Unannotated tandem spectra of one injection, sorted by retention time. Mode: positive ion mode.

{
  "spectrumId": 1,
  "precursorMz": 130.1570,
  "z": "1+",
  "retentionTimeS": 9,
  "peakList": [[51.0238, 465], [55.9321, 848], [61.9271, 649], [62.9236, 999], [88.9096, 539]]
}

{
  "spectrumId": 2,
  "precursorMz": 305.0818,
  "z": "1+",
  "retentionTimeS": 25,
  "peakList": [[55.0167, 212], [55.9323, 634], [56.9405, 702], [56.9634, 38], [72.9346, 334], [84.9597, 969], [117.0506, 999]]
}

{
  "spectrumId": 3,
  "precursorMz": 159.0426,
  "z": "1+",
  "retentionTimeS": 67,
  "peakList": [[50.0102, 253], [51.0169, 999], [52.0216, 38], [55.0106, 43], [62.0073, 102], [65.0299, 76], [74.0041, 53], [75.0164, 43], [77.0299, 56], [128.0424, 39]]
}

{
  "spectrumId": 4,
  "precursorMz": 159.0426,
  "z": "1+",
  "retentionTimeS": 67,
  "peakList": [[50.0097, 281], [51.0169, 999], [52.0191, 85], [62.0097, 33], [63.0164, 78], [74.0051, 58], [77.0285, 137], [78.0327, 88], [89.0290, 22]]
}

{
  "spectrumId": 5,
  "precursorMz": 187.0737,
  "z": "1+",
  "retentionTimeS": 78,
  "peakList": [[51.0209, 466], [63.0222, 999], [65.0372, 692], [75.0212, 177], [77.0376, 263], [89.0392, 421], [114.0435, 258], [115.0530, 456], [116.0559, 437], [144.0851, 142]]
}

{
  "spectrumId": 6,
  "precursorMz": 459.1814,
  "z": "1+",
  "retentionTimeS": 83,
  "peakList": [[55.0538, 999], [77.0352, 283], [81.0656, 665], [85.0354, 310], [87.0463, 303], [101.0185, 325], [105.0317, 445], [146.0890, 812], [167.0799, 371], [260.0861, 356]]
}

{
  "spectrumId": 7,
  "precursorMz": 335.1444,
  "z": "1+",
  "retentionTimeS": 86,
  "peakList": [[52.9981, 680], [67.0510, 412], [81.0287, 999], [82.9785, 318], [91.0528, 769], [96.0651, 397], [141.0719, 743], [166.0743, 326], [184.0708, 334], [231.0979, 648]]
}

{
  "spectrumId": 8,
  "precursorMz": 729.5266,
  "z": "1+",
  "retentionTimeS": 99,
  "peakList": [[93.0692, 453], [143.0825, 444], [145.0997, 905], [185.1315, 778], [203.1407, 754], [211.1441, 716], [229.1555, 999], [243.1707, 606], [251.1753, 830], [255.1710, 477]]
}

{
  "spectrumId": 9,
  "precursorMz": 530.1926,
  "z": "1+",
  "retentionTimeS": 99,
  "peakList": [[270.1220, 228], [412.1294, 255], [412.1571, 190], [413.1352, 206], [426.1473, 382], [427.1503, 737], [428.1548, 700], [438.1405, 416], [456.1516, 999], [457.1566, 533]]
}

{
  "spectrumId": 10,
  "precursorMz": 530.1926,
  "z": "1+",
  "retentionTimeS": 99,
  "peakList": [[400.1287, 193], [410.1447, 416], [414.1427, 198], [426.1439, 699], [427.1475, 642], [428.1607, 414], [438.1419, 594], [454.1747, 277], [456.1534, 999], [457.1541, 416]]
}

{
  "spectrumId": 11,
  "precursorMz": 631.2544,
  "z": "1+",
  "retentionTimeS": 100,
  "peakList": [[69.0325, 948], [104.0469, 455], [109.0613, 434], [111.0746, 962], [114.0880, 660], [156.0796, 414], [183.0596, 999], [184.0664, 847], [195.0607, 737], [281.1041, 529]]
}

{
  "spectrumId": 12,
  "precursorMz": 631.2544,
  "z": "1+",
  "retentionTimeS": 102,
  "peakList": [[57.0111, 507], [81.0354, 702], [87.0084, 566], [95.0481, 527], [105.9918, 999], [140.0062, 637], [186.9953, 456], [264.0113, 778], [351.0204, 471], [371.0070, 499]]
}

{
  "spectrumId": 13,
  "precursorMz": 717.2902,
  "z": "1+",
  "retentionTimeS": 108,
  "peakList": [[194.9863, 999], [195.9864, 318], [213.9937, 460], [268.9903, 620], [280.9859, 636], [281.9900, 279], [298.9823, 385], [299.9773, 241], [373.9987, 276], [453.9618, 257]]
}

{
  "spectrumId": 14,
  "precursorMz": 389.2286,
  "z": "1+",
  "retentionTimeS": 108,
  "peakList": [[67.0265, 838], [77.0062, 516], [79.0212, 419], [91.0181, 999], [93.0307, 488], [105.0264, 561], [128.0080, 480], [131.0298, 572], [133.0471, 463], [156.0269, 485]]
}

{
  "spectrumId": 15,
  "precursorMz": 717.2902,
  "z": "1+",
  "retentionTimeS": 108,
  "peakList": [[127.0322, 335], [141.0727, 236], [183.0594, 563], [195.0658, 999], [196.0585, 312], [213.0707, 306], [269.0972, 539], [281.0963, 853], [299.1102, 278], [383.2308, 239]]
}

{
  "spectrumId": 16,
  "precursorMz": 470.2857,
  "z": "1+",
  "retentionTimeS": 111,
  "peakList": [[57.0477, 358], [79.0230, 269], [95.0471, 999], [105.0261, 252], [119.9553, 266], [144.0187, 395], [145.0398, 230], [155.0196, 327], [205.9688, 243], [223.0508, 237]]
}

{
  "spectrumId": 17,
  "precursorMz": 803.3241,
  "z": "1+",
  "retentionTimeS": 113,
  "peakList": [[183.0568, 265], [195.0588, 832], [213.0729, 243], [269.0947, 502], [270.0973, 124], [281.0951, 999], [299.1149, 132], [355.1303, 223], [356.1345, 112], [367.1280, 260]]
}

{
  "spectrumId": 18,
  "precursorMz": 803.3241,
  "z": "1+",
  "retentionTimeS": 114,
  "peakList": [[183.0579, 144], [195.0601, 999], [213.0683, 453], [269.0973, 310], [281.0924, 602], [282.0990, 387], [299.1055, 177], [343.1945, 154], [355.1331, 132], [367.1320, 183]]
}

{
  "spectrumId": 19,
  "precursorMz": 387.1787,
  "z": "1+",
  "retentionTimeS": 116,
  "peakList": [[69.0256, 35], [77.0303, 526], [78.0312, 37], [79.0450, 543], [80.0484, 41], [91.0446, 94], [93.0600, 61], [103.0434, 187], [105.0583, 999], [106.0603, 138]]
}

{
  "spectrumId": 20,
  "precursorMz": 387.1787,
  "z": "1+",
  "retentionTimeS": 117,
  "peakList": [[51.0193, 34], [77.0295, 456], [78.0312, 57], [79.0450, 509], [91.0436, 134], [93.0570, 83], [103.0419, 234], [104.0460, 31], [105.0578, 999], [106.0601, 107]]
}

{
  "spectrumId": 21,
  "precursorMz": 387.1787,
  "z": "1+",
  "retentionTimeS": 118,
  "peakList": [[57.0621, 33], [77.0308, 382], [78.0323, 46], [79.0446, 489], [91.0437, 123], [93.0589, 71], [103.0424, 179], [105.0571, 999], [119.0353, 29], [253.7760, 39]]
}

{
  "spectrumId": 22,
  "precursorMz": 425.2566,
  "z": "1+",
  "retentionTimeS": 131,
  "peakList": [[92.0486, 284], [204.0803, 114], [205.0841, 181], [206.0945, 244], [207.0955, 96], [221.1035, 179], [297.1362, 999], [298.1391, 227], [325.1274, 157], [326.1300, 90]]
}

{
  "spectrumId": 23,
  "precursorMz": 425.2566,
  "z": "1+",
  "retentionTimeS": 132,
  "peakList": [[57.0696, 83], [92.0474, 183], [204.0800, 181], [205.0862, 139], [206.0923, 360], [221.1051, 211], [297.1366, 999], [298.1392, 321], [308.1275, 124], [325.1407, 122]]
}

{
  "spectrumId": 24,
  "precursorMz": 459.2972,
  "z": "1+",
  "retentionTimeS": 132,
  "peakList": [[77.0370, 988], [78.0415, 240], [93.0554, 550], [104.0483, 999], [106.0647, 255], [107.0715, 224], [108.0806, 781], [133.0744, 240], [183.1029, 156], [211.1201, 380]]
}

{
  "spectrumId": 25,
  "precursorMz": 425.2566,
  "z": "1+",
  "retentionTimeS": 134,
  "peakList": [[92.0487, 176], [205.0855, 151], [206.0934, 279], [207.0995, 118], [219.0869, 102], [220.0969, 170], [221.1033, 154], [297.1370, 999], [298.1421, 245], [325.1269, 166]]
}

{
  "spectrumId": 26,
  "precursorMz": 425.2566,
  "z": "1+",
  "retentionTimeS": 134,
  "peakList": [[92.0479, 178], [130.0625, 94], [204.0774, 142], [206.0949, 367], [220.0964, 128], [221.1036, 188], [297.1364, 999], [298.1370, 210], [308.1253, 119], [325.1299, 117]]
}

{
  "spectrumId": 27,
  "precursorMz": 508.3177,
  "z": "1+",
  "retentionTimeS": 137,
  "peakList": [[57.0668, 131], [95.0822, 172], [270.1282, 145], [404.1882, 155], [406.2122, 133], [421.2344, 193], [422.2472, 195], [476.2924, 225], [478.2679, 999], [479.2734, 541]]
}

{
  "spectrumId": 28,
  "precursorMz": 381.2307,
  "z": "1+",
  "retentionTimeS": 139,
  "peakList": [[65.0377, 883], [92.0482, 436], [93.0547, 106], [165.0675, 223], [192.0780, 299], [193.0842, 274], [204.0800, 999], [205.0826, 259], [219.0896, 193], [295.1192, 156]]
}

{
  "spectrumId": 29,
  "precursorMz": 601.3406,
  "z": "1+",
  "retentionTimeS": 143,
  "peakList": [[205.0855, 208], [206.0920, 211], [207.1004, 184], [233.1026, 188], [297.1366, 999], [298.1382, 290], [309.1363, 389], [310.1441, 196], [311.1501, 341], [353.1626, 245]]
}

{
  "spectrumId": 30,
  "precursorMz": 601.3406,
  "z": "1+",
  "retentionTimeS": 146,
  "peakList": [[205.0857, 241], [206.0919, 200], [249.1079, 201], [297.1377, 999], [298.1450, 196], [309.1349, 414], [310.1413, 210], [311.1533, 227], [340.1550, 253], [353.1609, 215]]
}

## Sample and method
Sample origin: Antarctic bacteria
Mass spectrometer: Agilent QTOF
Study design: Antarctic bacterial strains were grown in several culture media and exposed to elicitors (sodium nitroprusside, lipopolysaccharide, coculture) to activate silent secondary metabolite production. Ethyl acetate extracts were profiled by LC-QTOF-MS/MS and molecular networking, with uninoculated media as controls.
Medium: CGA
Title: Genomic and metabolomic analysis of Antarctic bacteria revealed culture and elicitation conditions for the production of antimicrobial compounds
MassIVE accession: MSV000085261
